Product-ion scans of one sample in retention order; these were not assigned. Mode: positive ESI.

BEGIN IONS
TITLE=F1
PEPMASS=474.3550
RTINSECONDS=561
197.077 4
215.091 4
249.098 4
250.103 4
275.269 4
277.174 5
286.092 2
302.125 4
305.125 5
306.123 1
336.954 3
360.219 8
361.143 4
361.191 7
362.224 22
362.314 2
363.227 13
364.235 2
365.199 3
390.387 4
391.963 2
413.276 2
415.267 3
418.252 3
431.491 2
449.266 2
456.411 2
457.422 3
459.422 2
464.749 2
472.331 4
472.359 3
474.354 100
END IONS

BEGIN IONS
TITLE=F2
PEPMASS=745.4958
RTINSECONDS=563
184.073 51
185.080 10
233.115 6
253.148 7
267.116 6
295.120 8
295.163 5
309.109 11
311.112 5
337.277 7
383.168 8
391.286 6
406.355 8
470.396 6
552.358 8
571.476 9
572.339 8
573.511 7
579.330 5
601.525 20
602.532 19
603.526 7
604.469 7
605.528 5
607.236 7
663.495 36
664.488 8
685.472 71
686.482 50
687.482 25
689.415 8
715.890 7
741.591 6
743.511 6
743.559 8
745.493 100
END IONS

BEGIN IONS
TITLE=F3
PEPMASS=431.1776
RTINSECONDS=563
187.116 1
201.052 1
226.220 1
228.996 1
255.209 1
300.271 1
301.147 1
310.169 1
317.159 1
318.092 1
322.126 1
322.228 1
328.270 1
353.353 1
355.307 1
361.021 2
364.149 1
375.114 1
398.344 2
401.115 1
402.144 1
403.322 1
414.265 1
415.151 1
416.151 3
428.426 2
428.944 1
429.317 2
429.365 1
431.178 100
END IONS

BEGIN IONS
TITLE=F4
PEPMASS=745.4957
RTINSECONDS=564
184.075 43
193.160 8
220.117 9
221.129 8
261.033 8
263.127 8
300.142 9
307.189 10
319.189 7
327.236 9
333.218 9
334.181 7
379.219 17
380.237 9
451.308 8
452.149 8
491.348 8
551.444 11
552.373 10
575.513 8
579.510 8
601.518 27
602.517 31
603.517 10
633.367 9
663.499 28
664.492 11
664.523 15
665.498 17
676.475 9
685.472 100
686.472 50
689.409 11
742.472 9
743.567 12
745.497 95
END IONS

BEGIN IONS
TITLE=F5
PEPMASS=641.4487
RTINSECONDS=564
184.088 3
186.088 4
195.070 3
201.129 6
217.137 3
217.157 3
224.106 3
235.135 24
263.130 13
267.087 4
271.179 3
272.185 6
278.140 4
280.154 4
281.140 10
282.143 7
285.110 3
289.194 7
293.172 4
305.135 5
305.170 3
317.185 17
335.196 12
336.196 3
365.205 3
381.290 3
388.240 5
389.259 3
429.911 3
469.306 3
477.317 100
478.326 32
550.152 4
608.268 4
626.394 3
641.443 14
END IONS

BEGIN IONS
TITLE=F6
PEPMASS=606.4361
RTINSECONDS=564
184.100 11
189.124 12
190.125 29
192.139 11
217.123 51
222.149 13
251.013 12
258.148 75
259.151 13
260.122 12
260.154 12
276.159 100
277.164 26
295.154 18
295.176 12
304.155 19
318.172 12
322.170 43
336.178 67
351.261 17
364.173 34
384.202 12
434.292 45
435.289 25
436.261 12
448.299 26
462.226 11
494.317 26
495.316 13
515.240 21
521.250 12
535.242 12
547.267 24
548.261 12
592.252 13
606.433 79
END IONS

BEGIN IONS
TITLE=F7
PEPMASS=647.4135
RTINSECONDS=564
177.090 8
187.066 9
207.138 7
230.113 7
235.139 10
251.090 8
263.124 26
281.141 22
282.143 14
333.220 9
334.124 7
335.123 7
337.230 7
341.167 10
346.178 9
349.238 7
362.194 16
412.079 8
433.289 10
468.355 7
471.788 7
475.269 18
486.340 9
499.325 7
524.358 8
533.319 7
535.285 14
538.342 14
539.340 10
586.423 7
587.392 41
588.386 12
610.274 7
644.409 11
645.444 22
647.413 100
END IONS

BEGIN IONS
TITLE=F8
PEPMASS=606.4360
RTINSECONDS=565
178.133 11
189.134 17
190.124 25
217.121 19
217.145 9
219.134 11
235.135 15
236.134 8
258.150 42
259.150 11
273.037 9
276.160 100
277.163 19
278.162 8
281.147 9
291.104 8
295.176 13
322.167 44
323.167 19
323.218 8
324.169 8
336.182 74
337.186 29
338.187 12
364.175 33
382.184 14
434.288 30
435.292 27
455.291 8
494.303 27
497.305 9
548.272 8
549.260 9
560.442 8
604.577 8
606.438 54
END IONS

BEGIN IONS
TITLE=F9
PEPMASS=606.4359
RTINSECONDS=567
177.130 7
189.128 7
190.130 9
191.146 6
199.040 6
207.099 6
216.136 9
217.121 20
234.154 10
235.138 23
236.134 11
245.118 6
258.150 30
259.150 14
276.159 100
277.167 14
295.156 9
304.154 10
322.163 75
323.181 8
324.162 6
336.178 70
337.185 14
359.201 6
364.177 24
383.196 7
434.291 35
435.292 11
449.303 9
459.213 7
475.205 10
495.320 10
535.247 7
547.286 9
586.489 6
606.432 19
END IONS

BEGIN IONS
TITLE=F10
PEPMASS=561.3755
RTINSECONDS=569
191.113 6
192.105 4
196.062 6
209.113 5
223.139 5
231.182 5
235.131 10
237.112 20
238.115 7
247.239 5
255.083 5
276.124 4
282.281 8
300.068 4
301.216 6
306.173 5
310.308 4
317.185 7
317.214 6
347.170 4
359.268 7
397.243 5
429.369 16
449.244 9
449.271 5
450.258 14
452.269 5
486.464 5
531.296 4
541.464 4
558.434 11
559.366 6
559.402 10
559.447 4
559.548 12
561.373 100
END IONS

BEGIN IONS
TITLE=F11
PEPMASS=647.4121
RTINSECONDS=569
219.140 7
222.195 4
235.135 19
237.149 6
253.142 5
254.108 4
262.138 4
263.126 9
264.140 8
268.119 5
281.138 35
299.146 7
315.253 4
332.290 5
341.160 5
373.034 5
386.172 4
475.267 9
492.339 4
494.348 5
495.421 5
535.289 12
536.290 10
538.339 9
587.380 17
588.394 5
588.429 6
589.394 7
592.270 13
593.272 7
594.280 9
644.425 5
645.444 7
645.543 6
645.609 5
647.411 100
END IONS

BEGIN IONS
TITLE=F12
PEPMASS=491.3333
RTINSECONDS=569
192.105 5
215.027 6
247.042 8
266.055 6
273.792 4
277.122 7
321.126 6
333.166 5
336.788 7
351.094 10
352.383 6
354.810 3
355.256 7
375.346 5
377.190 7
379.208 40
380.208 6
381.108 3
395.324 8
429.379 8
444.422 7
489.396 6
491.330 100
END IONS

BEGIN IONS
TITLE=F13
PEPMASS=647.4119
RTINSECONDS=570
168.068 11
181.087 10
201.122 7
205.194 7
211.131 9
235.133 37
236.133 13
237.137 12
263.131 8
272.131 10
281.138 17
285.239 9
303.118 8
317.103 7
334.196 7
349.104 7
351.181 7
408.202 12
409.339 7
426.209 8
475.264 19
476.273 7
488.326 7
494.354 12
533.262 8
535.284 18
539.351 9
587.279 7
587.388 31
588.397 8
588.458 9
589.393 12
593.301 10
645.432 16
645.475 17
647.417 100
END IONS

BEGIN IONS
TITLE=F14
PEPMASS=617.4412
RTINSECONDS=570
177.054 100
213.072 13
240.178 12
261.076 9
299.265 16
301.277 13
310.303 11
311.232 13
312.102 12
327.209 11
336.190 10
337.231 18
338.087 13
339.244 16
347.275 14
377.224 15
411.348 10
423.194 33
423.407 11
433.239 11
475.312 14
476.311 13
504.290 18
505.271 10
507.334 44
509.299 13
531.379 13
535.330 34
599.455 12
599.568 13
601.440 9
603.299 14
615.430 13
615.564 12
615.607 13
615.732 12
END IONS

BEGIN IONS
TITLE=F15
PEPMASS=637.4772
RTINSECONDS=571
177.055 49
205.132 16
223.146 54
224.135 14
227.103 8
238.140 8
251.141 15
269.151 57
270.151 12
294.915 8
307.199 11
308.203 14
311.161 40
335.194 27
335.269 18
353.207 24
363.263 37
364.273 16
381.273 100
382.281 18
395.294 19
423.286 43
424.292 11
441.298 43
442.297 11
465.337 39
466.334 16
525.346 14
526.367 11
553.417 63
577.454 20
578.460 12
578.496 8
592.260 8
609.279 15
635.290 11
END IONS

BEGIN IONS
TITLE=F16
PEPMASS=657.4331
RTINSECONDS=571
193.081 4
211.157 3
223.148 7
238.088 3
247.136 3
269.155 3
278.136 5
307.199 6
313.195 3
333.145 3
334.127 10
335.203 6
353.201 10
381.274 9
382.273 6
417.269 7
443.327 3
446.268 6
465.331 14
466.344 5
467.326 4
487.314 3
515.372 3
547.331 30
548.322 5
575.264 3
577.460 22
578.460 7
579.215 4
581.222 4
599.443 41
600.447 12
601.440 4
639.233 8
654.494 4
657.433 100
END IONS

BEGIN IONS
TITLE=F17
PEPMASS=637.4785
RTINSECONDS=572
177.058 33
223.142 62
224.128 14
241.156 12
251.091 11
251.136 45
257.111 11
269.151 51
270.151 11
283.163 14
307.200 13
311.162 31
329.167 13
335.198 22
335.264 15
353.204 45
354.210 25
363.260 30
381.275 100
382.280 49
383.275 15
395.297 22
423.286 48
424.290 22
441.294 22
465.330 23
466.334 32
493.397 15
525.351 22
550.251 11
553.420 50
577.455 45
578.460 16
609.272 23
635.539 12
637.483 19
END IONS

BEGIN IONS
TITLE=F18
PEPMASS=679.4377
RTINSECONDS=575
188.950 4
221.089 7
223.083 5
228.082 4
239.092 72
239.129 5
241.098 7
255.088 4
256.090 5
257.104 16
338.233 4
339.163 6
399.247 5
448.262 4
476.275 5
496.428 5
507.279 6
513.232 5
515.236 5
531.240 5
532.249 10
539.502 5
551.268 4
559.230 10
563.504 5
565.301 7
568.316 8
591.256 16
592.260 7
593.273 5
617.397 18
619.424 10
627.278 4
676.505 9
677.422 26
679.440 100
END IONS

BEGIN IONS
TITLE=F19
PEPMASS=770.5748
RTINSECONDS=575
184.072 100
245.111 9
245.229 10
248.100 11
260.239 13
265.110 9
267.130 12
273.114 11
290.246 35
291.241 10
300.290 13
301.297 10
307.194 10
308.260 14
331.262 9
342.302 8
343.116 9
345.135 9
349.160 9
365.316 11
381.270 8
382.016 9
399.279 10
413.364 13
414.380 13
441.402 14
479.322 10
544.770 9
550.326 9
572.499 12
573.510 11
591.522 21
597.476 14
676.400 10
766.464 13
767.482 9
END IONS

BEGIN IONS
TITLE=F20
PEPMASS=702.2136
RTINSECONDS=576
207.031 4
223.065 30
224.068 6
225.043 16
226.052 3
227.027 4
239.098 4
267.000 12
268.001 3
268.978 5
281.051 12
282.050 3
285.009 19
286.010 6
287.007 3
297.081 6
299.061 46
300.061 13
301.058 4
303.022 6
341.019 22
342.020 4
343.016 8
355.070 100
356.069 33
357.064 13
358.068 4
359.028 52
360.028 18
361.030 11
371.102 13
373.082 10
429.089 18
430.089 8
431.088 4
563.509 4
END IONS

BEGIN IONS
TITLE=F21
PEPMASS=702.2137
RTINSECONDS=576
223.063 29
224.064 7
225.044 18
226.044 3
227.022 4
267.003 10
268.986 4
281.053 12
282.051 5
283.046 4
285.009 26
286.009 4
287.006 4
297.081 6
299.062 49
300.062 16
301.059 6
303.019 6
341.019 18
342.017 6
343.011 4
355.070 100
356.070 36
357.069 20
358.064 4
359.028 55
360.029 15
361.028 7
371.099 11
372.107 4
373.083 7
374.078 4
415.036 3
429.088 15
430.091 6
431.093 3
END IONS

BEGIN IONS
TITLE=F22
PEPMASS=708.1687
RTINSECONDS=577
223.062 7
223.078 6
224.066 16
225.049 6
225.064 6
228.036 9
267.008 6
268.976 5
269.134 7
285.005 14
287.011 12
299.074 12
300.057 10
301.059 10
302.060 13
342.010 9
343.023 8
345.002 8
355.068 25
356.074 14
357.066 51
358.066 28
359.030 14
359.070 11
360.029 24
361.025 23
362.023 6
363.028 12
374.098 9
376.094 9
424.369 6
429.082 9
432.091 11
620.297 6
706.504 8
708.170 100
END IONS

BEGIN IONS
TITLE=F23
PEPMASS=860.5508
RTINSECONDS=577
232.137 2
239.167 2
263.229 2
288.199 2
291.228 2
316.205 2
321.139 3
332.211 2
334.188 2
346.252 2
360.187 4
360.217 2
378.181 3
379.189 5
380.194 2
389.176 2
434.254 3
440.240 2
467.147 2
493.373 2
600.518 2
610.382 2
627.423 2
670.413 2
738.407 2
748.424 2
760.341 2
798.503 3
800.536 5
801.528 5
802.540 4
839.664 2
857.183 2
858.183 2
858.526 13
860.552 100
END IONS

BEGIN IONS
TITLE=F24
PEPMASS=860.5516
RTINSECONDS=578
203.121 2
215.170 2
221.139 2
224.036 2
259.169 3
261.217 4
293.106 2
299.199 2
332.183 5
334.183 2
337.175 2
357.246 2
360.179 2
361.193 3
378.192 15
379.198 4
420.205 2
424.199 2
432.222 2
434.278 3
451.186 2
520.501 3
565.313 3
599.539 2
678.633 3
685.441 2
748.413 2
798.500 3
800.524 10
801.534 6
845.169 2
857.183 2
858.182 3
858.517 5
858.604 3
860.550 100
END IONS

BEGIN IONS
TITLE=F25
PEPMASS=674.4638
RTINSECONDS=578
176.151 6
184.077 11
195.099 6
219.226 6
228.090 7
233.084 6
238.076 6
239.097 15
240.098 10
257.104 7
265.110 6
266.135 12
276.114 6
293.170 8
294.135 34
295.132 17
312.145 22
313.152 8
313.280 8
326.229 6
335.218 57
382.223 12
391.284 29
421.252 41
452.337 10
477.314 17
478.323 12
503.441 6
576.520 6
578.529 9
591.271 8
593.236 6
611.461 13
671.469 7
672.443 6
674.460 100
END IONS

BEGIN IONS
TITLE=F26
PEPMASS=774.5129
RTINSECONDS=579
184.075 7
213.076 1
224.131 1
233.154 1
249.117 2
260.163 1
272.166 2
277.108 1
283.115 1
288.157 2
295.116 2
297.133 2
334.164 15
335.167 2
339.151 2
344.230 1
352.182 2
390.227 2
403.136 1
408.235 2
519.296 1
533.238 1
563.371 1
592.257 1
593.270 4
602.362 2
605.454 1
662.384 3
663.388 2
712.482 3
713.459 2
714.487 17
715.497 5
716.502 1
772.499 6
774.510 100
END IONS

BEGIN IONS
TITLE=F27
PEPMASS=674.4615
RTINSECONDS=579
219.067 18
237.077 12
237.110 13
239.092 35
248.123 11
249.126 10
266.140 21
271.125 9
277.132 10
294.133 78
295.135 24
299.277 11
307.089 11
311.163 14
312.146 33
313.085 10
335.221 60
336.227 15
349.161 10
361.245 18
383.323 10
386.219 12
391.278 80
392.283 19
397.281 12
417.295 17
421.257 63
422.254 11
466.220 12
477.317 45
504.355 10
575.502 13
612.458 13
671.474 12
672.445 21
674.459 100
END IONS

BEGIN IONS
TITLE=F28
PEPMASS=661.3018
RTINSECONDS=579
208.073 9
214.049 8
317.097 8
331.199 8
333.137 9
365.128 8
365.203 10
421.274 9
429.305 10
459.223 29
460.226 11
467.347 8
469.327 11
473.234 58
474.245 11
487.250 18
488.253 11
489.256 9
515.244 62
516.250 19
533.259 8
544.258 8
547.280 32
548.407 8
563.503 13
575.263 100
576.268 57
577.269 10
577.460 9
599.432 25
600.443 12
601.275 30
602.281 23
627.386 8
659.465 34
661.303 46
END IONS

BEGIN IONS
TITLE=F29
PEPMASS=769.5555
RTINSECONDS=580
184.075 21
233.161 4
260.164 9
261.161 7
270.147 9
288.159 20
291.173 5
304.157 8
306.172 17
307.180 4
314.138 7
316.155 13
332.156 15
334.165 100
335.171 20
350.159 5
351.169 4
352.179 21
353.183 7
362.231 8
385.332 4
390.232 15
394.188 4
408.244 12
413.367 7
435.293 4
536.237 4
712.470 9
712.518 4
713.474 5
714.485 4
714.504 5
766.497 4
767.519 6
767.589 4
767.640 4
END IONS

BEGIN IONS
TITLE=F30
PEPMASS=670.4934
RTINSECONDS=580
182.083 13
192.066 6
210.073 7
220.132 7
221.120 8
222.150 6
230.129 7
238.152 6
248.128 21
250.146 44
251.150 12
262.272 7
276.122 9
280.262 11
284.162 12
293.168 8
294.132 100
295.135 7
306.210 17
308.150 17
312.142 16
326.158 24
326.190 6
335.220 20
340.219 11
344.167 8
368.201 16
391.281 18
396.276 9
421.252 7
477.322 7
480.344 7
610.482 7
632.586 11
633.596 9
668.564 7
END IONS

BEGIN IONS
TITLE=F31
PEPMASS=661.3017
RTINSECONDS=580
170.105 9
199.916 7
209.126 10
213.071 11
251.134 12
251.167 10
260.090 7
282.144 7
339.189 7
430.298 7
459.220 33
460.215 10
473.237 32
474.237 28
487.248 19
488.243 15
495.260 11
505.317 7
515.247 51
519.469 7
520.392 7
531.225 7
543.231 9
544.255 9
547.279 21
548.178 10
563.507 10
575.266 100
576.274 30
577.269 18
599.442 21
601.275 14
602.304 7
658.482 10
659.457 22
661.292 33
END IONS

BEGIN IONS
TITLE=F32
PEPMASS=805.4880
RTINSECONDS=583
184.074 8
207.134 5
222.119 4
253.150 5
267.121 6
270.154 5
311.114 5
415.173 100
416.180 23
417.182 9
433.186 5
454.794 4
471.239 73
472.240 27
474.245 5
508.163 5
527.301 91
528.299 29
529.299 8
563.226 34
563.555 4
564.238 14
581.227 4
583.360 11
619.288 11
620.291 8
621.314 4
675.358 11
676.352 15
731.401 7
731.442 5
732.418 8
745.473 4
747.491 5
802.538 5
803.475 5
END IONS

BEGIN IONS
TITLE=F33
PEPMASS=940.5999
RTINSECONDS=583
415.168 4
416.181 3
417.178 3
441.239 1
461.248 1
471.238 5
472.241 8
473.244 3
527.297 3
528.303 6
529.306 4
530.305 1
566.236 1
581.237 2
582.238 4
583.243 4
583.361 1
585.364 2
593.323 1
621.314 1
622.297 1
638.301 2
639.312 3
640.323 1
640.415 1
640.458 1
641.445 3
676.358 1
677.374 1
695.360 1
733.414 2
734.437 1
748.555 1
774.524 1
937.558 1
940.598 100
END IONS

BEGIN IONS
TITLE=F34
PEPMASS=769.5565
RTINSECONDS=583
179.107 3
184.074 6
187.123 3
242.155 7
260.166 6
270.152 8
272.136 4
279.140 3
288.160 15
289.163 4
290.177 4
298.147 5
306.171 26
307.170 6
316.154 21
317.156 10
324.167 4
332.148 18
334.165 100
335.169 15
350.161 10
352.175 65
353.178 15
354.183 5
362.233 5
408.236 19
409.246 6
430.297 3
439.257 3
457.300 3
505.370 3
573.330 3
653.454 3
712.477 4
714.480 6
767.143 4
END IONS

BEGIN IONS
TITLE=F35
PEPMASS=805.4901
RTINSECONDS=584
177.056 6
184.076 10
187.074 6
201.053 10
208.103 6
231.103 6
262.234 6
293.104 8
309.128 7
310.105 7
311.113 9
385.232 7
415.178 62
416.179 17
416.217 11
417.181 6
445.223 7
471.238 100
472.238 14
475.003 8
527.297 66
528.304 29
529.301 8
563.227 33
581.240 9
583.371 10
619.297 18
620.289 6
621.534 8
675.356 21
696.330 7
731.390 10
731.438 7
732.428 7
757.409 8
801.553 7
END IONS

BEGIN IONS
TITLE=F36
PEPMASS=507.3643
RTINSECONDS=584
205.034 9
219.175 8
243.062 6
283.134 12
291.021 8
310.222 7
318.792 4
332.090 8
348.080 12
350.087 9
352.793 7
370.148 8
371.346 8
381.821 6
391.150 7
393.219 10
395.234 18
396.236 26
446.414 4
459.017 8
462.922 8
472.240 6
476.428 5
477.309 6
488.476 5
505.346 19
505.425 7
505.461 5
507.368 100
END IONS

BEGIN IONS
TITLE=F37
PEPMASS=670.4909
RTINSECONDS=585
177.043 15
180.100 14
182.078 18
183.123 15
209.143 28
210.083 19
223.158 15
244.132 48
250.142 100
251.141 24
253.190 15
263.140 15
266.136 17
272.137 17
276.134 19
280.161 28
281.165 15
284.143 15
293.168 23
294.137 41
308.149 29
309.150 21
312.139 20
326.158 38
344.172 28
350.195 22
368.196 15
382.220 63
472.314 14
481.330 15
498.343 49
499.340 36
610.455 44
611.469 47
612.467 16
668.509 49
END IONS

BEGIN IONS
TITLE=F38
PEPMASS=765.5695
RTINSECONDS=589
195.012 13
217.197 14
286.142 15
299.057 13
305.148 50
306.158 16
316.150 15
317.220 32
318.216 13
325.185 17
333.219 18
334.155 25
338.250 13
343.207 12
345.212 14
350.161 27
356.063 13
361.220 42
369.229 14
388.247 17
389.207 100
390.211 21
402.285 15
421.279 17
435.278 17
443.293 14
447.279 15
459.328 13
481.294 14
489.071 15
552.556 13
593.402 33
593.449 13
657.394 18
705.541 44
763.617 15
END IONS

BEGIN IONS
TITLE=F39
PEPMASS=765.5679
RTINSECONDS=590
176.153 17
222.110 30
259.149 25
297.202 19
305.144 52
315.139 18
315.220 35
317.221 100
318.228 29
334.162 49
336.082 18
343.203 22
344.209 24
350.157 43
352.176 18
353.200 17
361.215 45
371.192 27
389.209 77
390.207 42
391.234 18
407.218 28
408.244 21
419.136 18
421.248 22
435.289 26
444.290 21
445.286 21
477.299 23
481.305 17
491.350 17
524.341 19
537.180 17
705.540 35
706.543 33
707.537 33
END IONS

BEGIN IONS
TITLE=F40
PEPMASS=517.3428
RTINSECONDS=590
175.104 7
177.050 4
189.102 3
199.169 3
204.995 6
208.181 3
229.120 5
233.154 4
234.130 5
235.159 5
236.172 5
244.115 5
251.046 36
251.086 4
251.140 3
252.052 6
301.058 6
307.070 6
307.110 63
308.110 7
309.123 5
309.272 4
349.170 3
363.169 100
364.175 16
365.171 6
381.258 4
399.175 4
407.232 4
408.269 8
419.234 3
420.320 5
428.318 3
514.438 4
515.368 7
517.340 5
END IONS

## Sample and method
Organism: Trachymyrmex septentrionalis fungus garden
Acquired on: maXis
Study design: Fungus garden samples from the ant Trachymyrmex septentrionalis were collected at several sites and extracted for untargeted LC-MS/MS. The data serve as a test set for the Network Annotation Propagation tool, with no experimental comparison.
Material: fungus garden
Method: C18 reversed phase, ESI, maXis Q-TOF
Extract: dichloromethane/methanol
Data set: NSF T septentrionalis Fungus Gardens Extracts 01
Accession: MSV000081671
